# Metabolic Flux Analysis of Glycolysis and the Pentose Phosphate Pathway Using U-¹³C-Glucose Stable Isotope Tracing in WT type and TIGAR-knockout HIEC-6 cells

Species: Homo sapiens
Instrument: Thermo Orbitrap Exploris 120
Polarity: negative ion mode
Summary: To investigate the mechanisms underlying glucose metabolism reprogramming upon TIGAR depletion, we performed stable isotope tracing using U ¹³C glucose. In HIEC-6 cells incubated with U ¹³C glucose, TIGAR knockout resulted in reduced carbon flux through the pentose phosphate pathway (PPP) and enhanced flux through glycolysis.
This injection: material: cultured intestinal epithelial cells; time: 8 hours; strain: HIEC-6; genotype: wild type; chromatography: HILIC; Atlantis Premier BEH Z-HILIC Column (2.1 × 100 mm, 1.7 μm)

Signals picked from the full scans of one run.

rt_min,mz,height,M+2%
6.60,74.230,1.6e5,-
6.60,362.994,1.0e6,-
6.60,78.959,6.4e5,-
6.60,603.971,2.1e5,-
6.60,672.077,1.9e5,-
6.61,633.127,1.8e6,-
6.61,333.029,1.4e6,-
6.61,306.072,9.2e5,-
6.61,193.026,8.2e5,23
6.61,361.996,7.0e5,-
6.61,168.989,4.5e5,-
6.61,194.909,2.4e5,-
6.61,296.063,2.0e5,-
6.61,74.230,1.9e5,-
6.61,631.059,1.9e5,-
6.61,112.012,1.8e5,-
6.61,232.954,1.8e5,-
6.61,191.020,1.4e6,-
6.61,272.089,1.2e6,10
6.61,111.009,6.0e5,-
6.61,306.077,5.9e5,14
6.61,128.035,5.7e5,-
6.61,306.067,5.3e5,-
6.61,402.995,4.8e5,-
6.61,114.949,3.6e5,-
6.61,667.564,3.2e5,-
6.61,363.992,2.8e5,-
6.61,668.564,2.7e5,-
6.61,679.054,2.6e5,-
6.61,487.978,2.0e5,-
6.61,350.860,2.0e5,-
6.61,615.146,1.9e5,-
6.61,335.024,1.8e5,-
6.61,143.046,1.7e5,-
6.61,334.026,6.5e5,-
6.61,274.872,4.7e5,-
6.61,254.078,3.1e5,-
6.61,178.884,3.0e5,-
6.61,564.952,2.6e5,-
6.61,74.119,2.2e5,-
6.61,113.016,2.0e5,-
6.61,194.901,2.0e5,-
6.61,412.067,1.8e5,-
6.61,604.471,1.8e5,-
6.62,539.879,1.3e6,5
6.62,338.049,5.0e5,-
6.62,689.046,4.8e5,-
6.62,635.135,4.1e5,-
6.62,655.109,3.2e5,23
6.62,197.895,3.1e5,-
6.62,159.939,2.7e5,-
6.62,603.472,2.1e5,-
6.62,192.911,9.8e5,-
6.62,78.959,8.4e5,-
6.62,281.037,8.2e5,-
6.62,380.963,4.4e5,-
6.62,269.436,3.4e5,-
6.62,599.900,3.3e5,-
6.62,459.912,2.7e5,-
6.63,442.017,2.8e5,-
6.63,427.851,2.3e5,-
6.63,268.937,1.6e5,-
6.64,111.020,3.4e5,-
6.64,117.929,1.2e6,-
6.64,141.017,5.9e5,-
6.64,504.943,2.3e5,-
6.65,214.859,1.5e6,-
6.65,201.025,4.4e5,-
6.65,538.881,3.3e5,-
6.65,561.861,3.1e5,-
6.65,598.902,3.3e5,-
6.65,284.920,1.8e5,-
6.66,199.851,7.7e5,-
6.66,316.779,3.5e5,-
6.66,111.020,3.0e5,-
6.66,114.934,6.5e5,-
6.67,117.929,1.5e6,-
6.67,132.900,4.1e5,-
6.68,158.939,9.5e5,-
6.68,114.934,6.6e5,-
6.69,177.903,3.5e5,-
6.69,194.911,1.6e5,-
6.70,194.910,2.3e5,-
6.70,176.895,1.1e6,-
6.70,99.926,3.7e5,-
6.70,132.900,3.6e5,-
6.72,276.821,4.1e5,-
6.72,292.837,3.6e5,-
6.72,177.903,3.3e5,-
6.73,141.017,9.4e5,-
6.74,134.047,2.0e5,-
6.74,132.900,3.9e5,-
6.75,601.009,1.6e5,-
6.75,579.027,7.4e5,-
6.75,585.047,6.7e5,-
6.75,201.025,3.5e5,-
6.76,177.903,3.5e5,-
6.77,78.959,3.4e5,-
6.77,117.929,1.7e6,-
6.77,173.104,1.2e6,-
